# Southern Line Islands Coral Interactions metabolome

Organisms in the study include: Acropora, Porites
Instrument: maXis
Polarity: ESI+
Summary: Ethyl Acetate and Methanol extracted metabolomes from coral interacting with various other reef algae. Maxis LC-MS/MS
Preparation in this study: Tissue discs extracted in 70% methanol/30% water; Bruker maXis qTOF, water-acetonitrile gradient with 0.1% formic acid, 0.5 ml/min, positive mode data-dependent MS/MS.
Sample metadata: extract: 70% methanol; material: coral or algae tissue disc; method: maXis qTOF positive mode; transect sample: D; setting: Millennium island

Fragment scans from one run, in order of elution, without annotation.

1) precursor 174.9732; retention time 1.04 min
156.963(100)
138.950(82)
97.958(46)
140.960(43)
139.960(35)
106.992(35)
112.015(33)
115.946(33)
130.989(32)
91.904(22)
155.979(22)
158.970(21)
148.946(20)
157.967(13)
133.978(8)
120.956(7)

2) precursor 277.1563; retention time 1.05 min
234.950(100)
166.905(53)
186.049(52)
222.902(50)
116.937(45)
195.906(45)
242.918(45)
220.910(44)
246.936(41)
118.086(40)
223.884(40)
183.908(38)
165.896(37)
196.961(37)
200.862(36)
135.967(35)
52.938(32)
177.853(32)
199.918(32)
211.082(31)
165.018(27)
201.944(27)
243.067(18)

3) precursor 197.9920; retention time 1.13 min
138.950(100)
156.961(98)
174.972(81)
134.944(78)
139.950(50)
141.963(47)
120.936(44)
178.924(44)
174.997(42)
136.939(40)
176.975(40)
140.948(39)
152.954(39)
157.961(39)
168.968(39)
120.950(38)
122.952(36)
154.984(35)
96.936(34)
158.956(27)
170.917(12)

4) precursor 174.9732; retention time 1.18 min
133.976(100)
158.960(70)
138.952(67)
156.962(58)
128.019(55)
134.943(52)
149.107(50)
115.965(50)
142.983(48)
130.007(47)
126.072(45)
157.969(42)
141.021(41)
157.952(41)
110.010(40)
173.159(40)
122.950(39)
88.980(38)
116.975(38)
142.942(38)
106.992(34)
120.941(34)
106.959(32)
123.038(29)
139.844(26)
141.866(19)
159.944(17)

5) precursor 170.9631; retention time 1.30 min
134.940(100)
125.974(59)
116.931(55)
110.010(53)
152.941(46)
110.973(41)
128.022(35)
125.989(30)
154.947(29)
104.902(28)
168.036(28)
146.973(13)
116.964(7)

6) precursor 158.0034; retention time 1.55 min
97.958(100)
142.982(54)
134.945(44)
136.943(44)
134.827(32)
124.975(31)

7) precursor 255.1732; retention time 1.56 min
119.048(100)
216.942(50)
252.953(36)
115.967(33)
194.913(31)
230.931(31)
123.115(30)
94.069(28)
184.889(27)
198.926(26)
199.911(25)
117.070(25)
234.947(25)
129.064(24)
115.050(22)
120.054(22)
192.873(22)
199.081(21)
218.935(18)
235.949(15)
135.054(9)
178.988(8)
236.952(8)

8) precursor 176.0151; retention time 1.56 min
138.952(100)
115.965(53)
128.015(53)
106.993(51)
156.960(51)
107.997(49)
122.948(47)
158.968(45)
139.950(43)
116.934(42)
120.954(41)
128.971(41)
134.943(40)
116.055(37)
123.920(35)
158.951(25)

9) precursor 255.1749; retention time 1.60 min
198.929(100)
216.932(67)
234.952(67)
180.921(61)
200.924(61)
252.956(47)
117.069(42)
99.024(41)
115.956(40)
157.097(40)
135.091(39)
186.092(39)
95.085(38)
139.966(37)
210.940(37)
158.926(35)
169.976(35)
235.927(34)
121.063(33)
119.072(31)
142.070(31)
178.977(31)
193.911(31)
119.048(27)
161.908(27)
177.908(27)
178.025(26)
115.056(24)
128.060(23)
219.934(23)
172.957(23)
236.940(23)
138.960(22)
199.125(15)
217.940(15)
169.903(14)

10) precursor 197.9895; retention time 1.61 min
120.951(100)
138.956(89)
123.119(76)
192.986(75)
161.959(73)
174.974(70)
150.961(68)
118.940(67)
154.986(67)
172.963(67)
176.972(60)
96.942(59)
91.051(57)
157.964(56)
101.977(54)
112.072(52)
146.019(48)
175.076(48)
157.000(44)
156.961(41)
128.057(35)
118.051(29)

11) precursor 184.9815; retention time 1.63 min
156.977(100)
115.972(50)
106.961(45)
120.954(41)
102.932(40)
98.959(39)
116.972(36)
101.951(35)
158.958(35)
126.965(34)
152.951(33)
122.947(32)
176.978(32)
114.953(31)
67.076(30)
128.962(28)
174.900(24)
120.984(24)
140.960(24)
122.965(21)
139.955(20)
116.990(20)
142.983(19)
148.963(17)
117.961(12)

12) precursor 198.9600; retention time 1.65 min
138.960(100)
120.951(41)
176.981(41)
93.973(40)
160.907(38)
156.963(37)
96.938(37)
121.943(37)
129.062(36)
100.955(35)
158.969(35)
152.949(34)
110.937(33)
174.973(33)
116.973(31)
194.985(31)
142.957(30)
104.955(29)
75.002(27)
186.114(26)
148.987(10)
180.910(5)

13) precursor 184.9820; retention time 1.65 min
126.973(100)
124.973(97)
97.969(59)
134.954(58)
119.953(55)
128.958(53)
123.965(51)
142.983(51)
150.954(51)
106.961(48)
117.969(46)
160.952(46)
98.959(42)
118.946(42)
157.969(40)
101.921(37)
127.970(37)
116.968(36)
141.071(36)
118.964(35)
99.117(34)
122.969(33)
156.960(31)
146.973(28)

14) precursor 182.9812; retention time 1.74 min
133.979(100)
98.971(45)
115.970(45)
164.969(45)
101.947(44)
126.969(43)
125.987(39)
140.955(39)
138.963(37)
144.895(36)
116.971(35)
166.956(35)
119.018(30)
131.030(30)
148.944(28)
117.976(27)
154.991(27)
114.956(25)
120.956(22)
160.909(11)
116.060(7)

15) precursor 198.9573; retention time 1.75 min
156.964(100)
138.952(40)
174.976(34)
120.952(29)
122.949(26)
117.985(21)
54.002(21)
146.951(21)
130.004(20)
110.004(19)
114.952(19)
140.967(18)
113.936(18)
113.966(17)
116.934(17)
134.943(17)
115.048(16)
119.049(16)
175.972(16)
116.056(16)
139.967(15)
136.016(14)
184.986(14)
158.958(13)
154.077(13)
143.081(12)
161.094(12)
106.992(12)
130.911(11)
157.959(9)
139.071(4)

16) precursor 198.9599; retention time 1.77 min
138.952(100)
174.972(79)
156.964(60)
179.113(52)
152.951(47)
89.014(45)
139.967(45)
175.975(45)
138.047(39)
176.986(39)
192.995(37)
116.930(35)
120.001(33)
153.065(33)
162.877(33)
158.964(31)
176.967(28)
150.964(25)

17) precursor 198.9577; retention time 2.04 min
174.969(100)
156.955(83)
138.949(76)
140.945(64)
156.975(43)
116.930(36)
134.940(36)
123.951(32)
157.961(31)
152.926(31)
117.932(30)
122.950(30)
178.980(29)
127.053(29)
182.899(29)
155.053(27)
169.082(27)
120.955(26)
175.967(26)
158.967(26)
139.962(25)
140.962(24)
126.893(22)
165.071(22)
106.987(21)
155.031(21)
176.970(10)

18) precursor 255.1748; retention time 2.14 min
198.925(100)
234.947(92)
216.950(71)
218.891(46)
103.057(45)
172.095(45)
174.985(44)
149.130(43)
162.976(43)
170.883(41)
84.960(40)
105.069(40)
138.971(40)
150.888(39)
220.091(37)
207.907(36)
145.109(34)
100.855(34)
101.947(34)
144.089(34)
183.918(33)
218.937(33)
119.055(32)
200.927(32)
217.928(31)
236.946(31)
156.972(30)
165.194(30)
235.951(30)
234.858(29)
253.022(28)
111.080(24)
216.925(23)
216.933(21)
252.959(20)
173.964(14)

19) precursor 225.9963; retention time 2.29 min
138.965(100)
156.973(90)
146.920(64)
94.019(58)
200.944(53)
127.075(50)
126.900(48)
120.954(47)
197.998(46)
174.993(43)
118.944(42)
133.974(41)
122.024(40)
116.975(36)
119.927(35)
105.067(34)
168.953(34)
128.960(33)
166.954(33)
114.956(32)
148.943(32)
150.102(32)
104.959(31)
115.961(31)
98.963(27)
186.967(27)
177.198(25)
101.967(24)
116.951(23)
113.959(21)
139.019(18)
116.927(17)

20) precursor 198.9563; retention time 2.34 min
156.958(100)
174.968(82)
134.941(80)
138.953(78)
120.953(76)
152.954(61)
168.943(55)
140.954(53)
116.933(50)
175.972(50)
120.969(46)
121.950(43)
113.917(40)
150.957(39)
176.986(38)
185.902(37)
83.050(35)
176.967(35)
96.938(32)
122.950(31)
116.971(30)
101.947(29)
124.946(29)
182.970(28)
157.000(22)
156.905(20)
157.110(18)
139.948(17)
106.992(7)

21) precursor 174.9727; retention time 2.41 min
156.964(100)
174.971(90)
138.956(50)
140.962(38)
97.959(32)
158.958(31)
122.948(25)
154.951(23)
92.907(22)
158.981(22)
153.950(20)
134.936(19)
120.947(19)
116.934(17)
148.948(17)
139.948(14)
116.972(10)
157.162(7)

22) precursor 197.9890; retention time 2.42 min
138.950(100)
156.961(92)
122.947(61)
140.956(58)
174.970(57)
124.970(47)
196.078(36)
134.938(35)
180.950(30)
116.936(29)
120.938(27)
110.010(26)
175.981(26)
96.936(25)
176.964(25)
172.889(24)
168.963(23)
153.074(22)
95.025(19)

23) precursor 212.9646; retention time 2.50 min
106.967(100)
128.066(60)
104.959(57)
136.948(55)
150.966(51)
140.981(48)
131.931(47)
158.971(47)
155.088(41)
122.947(40)
196.985(40)
124.966(39)
132.957(38)
153.059(37)
155.902(33)
116.932(32)
135.109(14)

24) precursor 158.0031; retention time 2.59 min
88.952(100)
133.979(64)
140.049(62)
115.972(59)
120.941(50)
116.931(42)
116.975(40)
98.895(35)
118.149(34)
134.938(26)
135.939(24)

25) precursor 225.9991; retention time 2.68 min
156.973(100)
120.953(58)
184.967(54)
148.951(51)
129.103(50)
119.973(48)
196.922(48)
116.932(44)
179.911(44)
98.961(43)
174.984(43)
96.940(41)
122.963(41)
150.981(41)
199.927(40)
140.948(35)
175.984(34)
137.963(33)
138.963(33)
143.173(31)
136.037(30)
164.964(30)
192.006(23)
210.984(19)

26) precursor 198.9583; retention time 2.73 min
138.954(100)
174.971(95)
120.952(94)
156.964(91)
134.943(77)
96.938(59)
194.990(53)
127.963(49)
176.983(49)
152.951(48)
116.929(45)
140.950(44)
121.952(42)
167.036(42)
104.961(39)
116.981(39)
139.948(39)
159.964(35)
172.871(35)
141.959(32)
175.976(30)
122.949(26)
157.062(15)

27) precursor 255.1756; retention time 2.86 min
198.926(100)
199.932(77)
119.048(48)
192.917(41)
121.952(40)
234.949(40)
199.912(40)
109.102(39)
129.073(39)
218.938(38)
91.053(37)
131.940(36)
188.930(36)
167.909(35)
193.894(35)
200.918(35)
95.083(35)
145.098(35)
188.973(33)
198.957(33)
201.932(31)
252.949(30)
136.122(29)
165.901(28)
216.930(27)
176.026(27)
216.960(26)
128.055(25)
166.961(25)
118.071(24)
210.114(24)
138.939(23)
136.922(23)
122.037(22)
188.038(19)
217.929(19)

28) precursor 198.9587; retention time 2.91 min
156.961(100)
138.953(77)
194.988(63)
115.011(55)
158.971(53)
169.953(52)
174.973(52)
106.991(51)
175.973(51)
122.033(50)
176.981(50)
140.946(48)
120.952(45)
117.976(44)
157.966(44)
138.914(41)
162.905(40)
139.960(39)
107.056(35)
116.973(35)
122.947(34)
176.084(33)
52.004(32)
194.909(32)
101.949(31)
128.013(31)
152.954(30)
155.123(29)
166.052(29)
166.962(27)
138.139(26)
108.996(25)

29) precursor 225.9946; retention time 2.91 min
174.981(100)
184.973(57)
114.958(47)
207.979(47)
122.972(46)
104.959(45)
186.970(45)
116.053(43)
156.985(43)
148.953(41)
103.049(40)
118.968(40)
164.967(40)
170.961(39)
172.906(39)
127.970(38)
146.963(36)
115.078(34)
98.961(33)
123.967(33)
138.959(33)
175.833(33)
176.901(32)

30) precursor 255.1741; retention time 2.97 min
119.047(100)
234.948(87)
221.920(54)
191.951(46)
194.954(44)
217.939(40)
216.941(38)
198.927(36)
198.919(35)
168.930(35)
182.090(34)
218.935(34)
200.921(32)
129.071(31)
138.958(31)
117.069(30)
105.066(29)
125.938(28)
128.064(27)
184.983(27)
224.110(27)
210.917(26)
216.947(26)
184.913(25)
199.916(25)
252.953(25)
123.120(24)
157.072(24)
236.956(22)
191.113(21)
150.959(21)
209.927(21)
201.099(19)
205.059(9)
199.036(8)

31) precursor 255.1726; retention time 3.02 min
234.957(100)
119.049(92)
176.933(66)
198.919(66)
120.051(56)
216.937(49)
235.951(40)
129.066(37)
182.945(37)
200.944(37)
171.120(36)
252.962(36)
112.923(35)
184.956(35)
180.919(34)
210.938(34)
115.963(33)
166.076(33)
117.074(31)
124.116(31)
131.087(28)
169.033(26)
98.898(24)
140.913(23)
200.916(21)
181.087(21)
235.234(20)
237.903(20)
201.924(19)
135.050(18)
193.905(18)
152.959(16)
236.959(14)
237.956(11)
123.118(10)
234.926(8)

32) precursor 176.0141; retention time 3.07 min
138.950(100)
156.963(59)
115.946(29)
139.950(29)
158.968(29)
140.960(28)
122.965(27)
132.089(26)
157.962(25)
93.074(23)
120.951(23)
88.950(23)
154.984(23)
94.897(21)
120.936(21)
57.889(20)
160.960(17)
139.106(13)

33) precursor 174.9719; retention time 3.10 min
138.952(100)
156.962(82)
174.971(55)
148.953(45)
116.929(36)
96.993(36)
106.991(34)
90.903(33)
139.955(32)
158.971(29)
149.946(27)
124.968(27)
118.944(25)
90.975(25)
135.091(24)
110.016(22)
140.960(14)
156.990(8)
135.012(7)

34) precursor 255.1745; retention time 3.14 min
119.048(100)
156.975(70)
216.938(55)
198.934(46)
107.088(42)
115.052(42)
117.071(37)
145.106(33)
165.896(33)
131.004(32)
235.941(32)
199.929(31)
212.101(31)
190.047(30)
212.945(29)
236.931(28)
252.949(27)
131.086(26)
208.171(26)
128.071(25)
234.936(24)
176.927(24)
118.877(21)
217.940(21)
125.131(19)
162.930(18)
192.917(17)
143.087(13)
134.954(6)

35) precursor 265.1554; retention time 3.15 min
234.954(100)
216.938(67)
242.918(52)
158.913(46)
198.935(46)
146.043(42)
249.972(38)
202.935(35)
136.064(34)
136.916(34)
153.017(33)
164.918(33)
252.958(33)
132.888(32)
166.923(30)
226.928(30)
98.979(27)
110.069(27)
137.064(27)
218.105(26)
218.932(26)
196.095(25)
230.925(24)
228.129(23)
136.104(13)

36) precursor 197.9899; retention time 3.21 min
138.955(100)
174.972(76)
156.966(73)
157.961(70)
174.910(57)
156.988(54)
174.989(50)
120.960(49)
122.947(49)
153.969(48)
98.977(46)
176.978(45)
116.953(41)
194.982(41)
139.958(34)
140.950(29)
142.084(26)
156.001(15)
157.032(15)

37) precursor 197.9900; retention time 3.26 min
174.970(100)
156.959(88)
138.952(42)
140.945(39)
176.980(38)
156.978(30)
134.943(28)
158.958(25)
150.954(24)
192.980(23)
185.110(23)
116.932(22)
122.945(21)
120.955(20)
106.990(20)
108.917(20)
115.972(19)
143.085(15)
97.136(14)
135.021(11)
116.970(10)
157.055(10)
177.190(10)

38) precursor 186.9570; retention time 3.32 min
116.970(100)
114.954(50)
124.975(34)
118.969(33)
152.096(33)
117.952(31)
131.951(31)
121.952(27)
134.942(27)
186.954(27)
126.964(26)
143.073(26)
100.959(25)
128.980(25)
125.057(25)
128.958(25)
155.006(24)
181.087(22)
116.927(21)
98.971(21)
109.060(20)
59.028(18)
138.930(18)
140.967(16)
117.978(15)
184.959(15)
101.961(6)

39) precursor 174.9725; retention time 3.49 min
138.951(100)
156.959(60)
119.995(46)
116.975(44)
140.962(42)
133.054(40)
161.051(39)
132.041(38)
96.936(35)
98.957(35)
133.976(34)
116.936(33)
92.899(31)
152.956(31)
122.954(30)
120.925(29)
140.946(28)
119.018(27)
174.973(26)
168.968(25)
106.994(19)
157.164(19)
158.971(11)
139.015(9)
89.021(7)

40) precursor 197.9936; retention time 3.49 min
174.974(100)
156.961(49)
138.953(41)
140.955(32)
142.073(26)
132.087(25)
120.952(24)
153.952(23)
136.918(22)
158.959(22)
175.968(22)
116.977(20)
135.937(20)
155.033(19)
188.976(17)
148.943(16)
160.907(14)
